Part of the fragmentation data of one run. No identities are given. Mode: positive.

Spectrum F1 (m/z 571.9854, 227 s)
Very strong, 50-100%: 89.0579, 571.9850
Medium, 5-20%: 90.0618, 124.0816, 131.0673, 133.0843, 191.1201, 221.1223, 232.1168, 303.0447, 311.0347, 353.2374, 379.8860, 429.1965, 455.4043, 464.0343, 478.9938, 517.8306, 522.9818, 569.3475, 569.9883, 570.3132

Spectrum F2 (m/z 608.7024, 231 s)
Very strong, 50-100%: 89.0585, 133.0865, 177.1132
Strong, 20-50%: 155.1054, 199.1294, 221.1416
Medium, 5-20%: 102.0673, 146.0941, 168.1056, 180.1009, 188.1042, 232.1362, 243.1417, 244.1329, 271.1463, 276.1610, 283.1778, 331.2111, 394.2245, 442.9782, 507.7675, 565.2637

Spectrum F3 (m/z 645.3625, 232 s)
Very strong, 50-100%: 120.0660, 167.0975, 177.1028, 210.1248, 236.0234, 322.0588, 548.0691, 601.0055, 612.8564, 638.0674, 643.2990, 643.6924, 643.7220
Strong, 20-50%: 144.0816, 225.0673, 253.0910, 254.1452, 263.1825, 393.0215, 548.0043, 584.3715, 585.8311

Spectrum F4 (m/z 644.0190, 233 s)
Very strong, 50-100%: 644.0103
Strong, 20-50%: 89.0585, 641.0071
Medium, 5-20%: 117.0881, 144.0739, 177.1207, 179.1306, 184.9225, 188.1042, 210.1248, 253.9575, 260.9703, 293.1551, 317.1516, 323.8358, 355.1010, 481.5615, 513.5361, 575.2974, 602.0220, 639.0307, 642.0717

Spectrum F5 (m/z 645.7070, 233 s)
Very strong, 50-100%: 644.0074
Medium, 5-20%: 124.0839, 144.0780, 168.1084, 177.1085, 221.1395, 294.9116, 385.8645, 480.6515, 484.5898, 531.1722, 536.0267, 551.3095, 627.4053, 636.4884, 643.3447, 643.7057
Weak, 0-5%: 102.0664, 256.9675, 299.1468, 481.2849, 539.3395

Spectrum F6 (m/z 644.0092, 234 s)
Very strong, 50-100%: 644.0096
Strong, 20-50%: 133.0851
Medium, 5-20%: 89.0591, 232.1401, 253.1370, 254.1436, 258.1550, 337.1035, 365.6794, 414.2591, 472.8749, 488.9103, 510.8617, 540.8315, 541.4078, 584.0229, 590.5579, 599.9995, 602.0275, 628.4623, 640.6241, 641.0074

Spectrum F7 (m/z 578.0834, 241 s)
Very strong, 50-100%: 89.0596, 133.0854, 177.1127
Strong, 20-50%: 80.0544, 102.0705, 124.0797, 146.0937, 155.1011, 166.0903, 168.1079, 199.1261, 232.1280, 265.1657
Medium, 5-20%: 188.0987, 221.1311, 243.1511, 251.0819, 423.0571, 497.9575, 498.7415, 516.2242, 576.5710

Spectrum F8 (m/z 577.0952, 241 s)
Very strong, 50-100%: 89.0580, 124.0829, 133.0856, 177.1120
Strong, 20-50%: 87.0413, 102.0692, 221.1388
Medium, 5-20%: 80.0528, 90.0596, 99.9879, 120.0750, 129.0554, 144.0745, 146.0943, 178.1132, 188.1086, 199.1235, 259.1835, 358.6998, 395.2122, 557.1639, 575.0502

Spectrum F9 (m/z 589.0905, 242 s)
Very strong, 50-100%: 89.0584, 133.0848, 177.1123
Strong, 20-50%: 80.0551, 102.0699, 155.0961, 166.0911, 199.1249, 343.1641
Medium, 5-20%: 87.0438, 124.0816, 146.0935, 168.1108, 175.0933, 221.1448, 228.7933, 243.8097, 265.1445, 397.2400, 464.2193, 465.2179, 587.3325

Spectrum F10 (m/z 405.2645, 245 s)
Very strong, 50-100%: 405.2662
Strong, 20-50%: 97.0657, 351.2398, 369.2437
Medium, 5-20%: 127.9450, 135.1204, 179.0874, 196.1243, 210.1397, 225.1565, 237.1514, 241.1604, 253.1546, 289.9211, 331.9627, 337.2195, 339.2886, 358.9387, 359.2473, 361.8842, 369.2218, 379.0412

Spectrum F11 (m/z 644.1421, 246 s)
Very strong, 50-100%: 89.0589, 133.0854, 177.1109, 199.1266
Strong, 20-50%: 102.0663, 124.0798, 146.0945, 155.0997, 188.1045, 210.1169, 221.1389
Medium, 5-20%: 80.0538, 87.0425, 117.0891, 168.1078, 175.0957, 190.1232, 243.1540, 309.1930, 327.2028, 641.0042, 641.4948

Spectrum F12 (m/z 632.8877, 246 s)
Very strong, 50-100%: 133.0855
Strong, 20-50%: 89.0588, 146.0940, 168.1127, 177.1107, 199.1270, 221.1367, 243.1586
Medium, 5-20%: 80.0546, 87.0448, 111.8790, 134.0905, 155.1055, 219.1106, 227.1210, 236.1214, 254.1564, 427.0083, 434.5213, 552.6835, 554.1230, 555.0269

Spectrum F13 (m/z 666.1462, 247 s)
Very strong, 50-100%: 89.0589, 133.0871, 177.1142
Strong, 20-50%: 102.0669, 117.0895, 124.0819, 131.0695, 144.0778, 146.0951, 190.1186, 221.1377, 232.1301, 622.0323
Medium, 5-20%: 134.0879, 155.0999, 188.0997, 189.0423, 210.1219, 243.1504, 254.1467, 309.1870, 316.8596

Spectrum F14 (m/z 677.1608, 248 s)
Very strong, 50-100%: 89.0580, 133.0856, 177.1120
Strong, 20-50%: 102.0663, 199.1255, 221.1385
Medium, 5-20%: 80.0534, 87.0422, 117.0898, 124.0796, 131.0690, 146.0941, 155.0979, 166.0897, 168.1071, 178.1132, 188.1027, 190.1184, 243.1512, 254.1443, 265.1629, 287.1823

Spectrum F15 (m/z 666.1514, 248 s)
Very strong, 50-100%: 89.0586, 124.0810, 133.0845, 177.1129
Strong, 20-50%: 146.0938, 155.0993, 221.1440
Medium, 5-20%: 80.0546, 87.0429, 102.0690, 131.0678, 134.0859, 168.1060, 175.0905, 178.1127, 199.1258, 212.1406, 219.1264, 232.1291, 243.1557, 277.0935, 351.0297

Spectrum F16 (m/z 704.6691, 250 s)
Very strong, 50-100%: 89.0595, 133.0846, 644.0109
Strong, 20-50%: 87.0429, 102.0662, 124.0842, 146.0931, 166.0924, 177.1103, 188.1023, 199.1237, 210.1165, 221.1364, 232.1275, 243.1549, 293.1746
Medium, 5-20%: 80.0557, 155.1003, 163.0255, 184.0716, 313.1698, 369.7283

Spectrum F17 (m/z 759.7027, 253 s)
Very strong, 50-100%: 89.0581, 133.0852, 177.1124
Strong, 20-50%: 102.0675, 124.0812, 144.0778, 146.0958, 221.1337, 265.1621
Medium, 5-20%: 168.1089, 175.0918, 188.1026, 190.1255, 199.1263, 219.1274, 243.1547, 254.1491, 297.1205, 299.1361, 309.1770, 331.1657, 583.2411

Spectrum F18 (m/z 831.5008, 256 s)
Very strong, 50-100%: 89.0592, 133.0853, 177.1128
Strong, 20-50%: 102.0666, 124.0781, 146.0943, 199.1275, 221.1401, 243.1529, 265.1643
Medium, 5-20%: 80.0540, 87.0425, 117.0892, 131.0685, 144.0753, 168.1098, 178.1140, 190.1208, 251.0816, 287.1787, 353.2133, 397.2426

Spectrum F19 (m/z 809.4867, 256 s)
Very strong, 50-100%: 89.0579, 133.0847, 177.1109
Strong, 20-50%: 87.0414, 102.0680, 117.0908, 124.0809, 243.1572
Medium, 5-20%: 80.0549, 107.0687, 111.0730, 118.0930, 146.0936, 166.0869, 175.0962, 199.1310, 207.0502, 219.1196, 221.1338, 246.1381, 309.1858, 318.1965

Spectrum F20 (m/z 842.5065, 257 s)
Very strong, 50-100%: 89.0584, 133.0855, 177.1123
Strong, 20-50%: 221.1379, 243.1508, 265.1663
Medium, 5-20%: 87.0433, 102.0666, 113.0584, 124.0791, 131.0680, 146.0930, 155.0999, 161.1163, 168.1063, 175.0952, 190.1209, 199.1244, 232.1307, 287.1770, 309.1908, 309.6951

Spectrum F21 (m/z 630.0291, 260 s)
Very strong, 50-100%: 89.0584, 133.0854
Strong, 20-50%: 144.0775, 166.0902, 177.1118, 188.1041, 627.8478, 628.0186
Medium, 5-20%: 102.0659, 124.0793, 146.0932, 168.1086, 207.0537, 210.1166, 221.1362, 232.1285, 254.1399, 265.1482, 627.1848, 627.6867, 628.1882, 628.3540

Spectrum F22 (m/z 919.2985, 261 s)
Very strong, 50-100%: 89.0575, 133.0828, 177.1107, 265.1624
Strong, 20-50%: 199.1220, 221.1377, 339.2051
Medium, 5-20%: 80.0548, 87.0424, 117.0894, 124.0820, 146.0918, 166.0891, 188.0789, 198.9480, 203.1279, 243.1509, 434.7523, 516.3035, 647.3817, 674.0573, 727.0200

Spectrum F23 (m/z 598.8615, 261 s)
Very strong, 50-100%: 89.0588, 133.0846, 177.1109
Strong, 20-50%: 80.0528, 102.0661, 124.0789, 146.0930, 155.0990
Medium, 5-20%: 87.0427, 166.0885, 168.1059, 188.1043, 190.1186, 199.1248, 210.1142, 221.1367, 232.1282, 243.1486, 251.0773, 265.1619
Weak, 0-5%: 134.0873, 175.0928

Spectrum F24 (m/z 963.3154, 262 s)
Very strong, 50-100%: 89.0572, 133.0835, 177.1101
Strong, 20-50%: 87.0425, 102.0655, 146.0937, 221.1352, 243.1505, 961.8099
Medium, 5-20%: 131.0672, 161.1157, 262.1274, 548.6724, 714.2978, 731.1999, 739.1141, 771.7957, 800.4421, 826.9840, 944.6542, 954.4240, 960.7918

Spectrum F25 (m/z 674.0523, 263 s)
Very strong, 50-100%: 89.0579, 133.0841, 177.1098
Strong, 20-50%: 124.0790, 146.0919, 155.0971, 199.1233, 221.1354
Medium, 5-20%: 80.0525, 87.0426, 102.0661, 117.0896, 144.0753, 166.0880, 168.1047, 175.0916, 188.1010, 190.1174, 210.1145, 232.1274, 265.1605, 671.8722

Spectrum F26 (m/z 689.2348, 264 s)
Very strong, 50-100%: 89.0585, 133.0842, 177.1127
Strong, 20-50%: 102.0665, 124.0806, 146.0932, 155.0988, 199.1250, 221.1381
Medium, 5-20%: 80.0537, 87.0413, 117.0893, 144.0764, 166.0895, 168.1061, 175.0937, 188.1048, 190.1186, 210.1156, 232.1277, 265.1626, 686.8840

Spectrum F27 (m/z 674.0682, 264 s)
Very strong, 50-100%: 89.0584, 133.0857, 177.1109
Strong, 20-50%: 80.0532, 102.0667, 124.0810, 146.0930, 155.0995, 199.1250, 221.1363
Medium, 5-20%: 87.0424, 117.0906, 131.0682, 144.0769, 164.1005, 166.0918, 168.1054, 188.1035, 210.1159, 232.1283, 243.1509, 265.1657

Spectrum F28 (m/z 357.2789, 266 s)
Very strong, 50-100%: 357.2809
Medium, 5-20%: 81.0696, 109.1036, 119.0870, 135.1162, 149.1291, 161.1306, 179.1048, 181.1216, 195.1404, 201.1665, 215.1782, 229.1659, 247.1690, 251.1882, 269.0701, 275.1979, 289.2150, 291.0541, 308.2412, 339.2680, 355.1600

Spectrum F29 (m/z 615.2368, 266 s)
Very strong, 50-100%: 89.0586, 124.0810, 133.0851, 177.1127
Strong, 20-50%: 80.0548, 87.0429, 102.0673, 146.0945, 155.0980, 166.0920, 168.1079, 221.1375
Medium, 5-20%: 111.0730, 117.0904, 131.0691, 144.0751, 175.0966, 188.1027, 190.1205, 199.1254, 232.1330, 265.1616

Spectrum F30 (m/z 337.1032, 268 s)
Very strong, 50-100%: 194.8981, 222.9695, 252.1427, 258.9079, 297.1481, 302.9956, 306.1548, 313.2082, 315.0319, 319.1955
Strong, 20-50%: 99.9886, 156.0747, 189.0606, 208.9966, 214.8734, 215.9966, 249.1046, 261.8549, 303.2497, 313.0940, 315.8895, 316.0748

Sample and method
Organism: Homo sapiens
Acquired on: impact
Material: feces
Clinical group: healthy
Method: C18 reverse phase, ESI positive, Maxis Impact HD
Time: day 6
Extract: ethanol-water (9:1)
Data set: Malawi Legume Study
Accession: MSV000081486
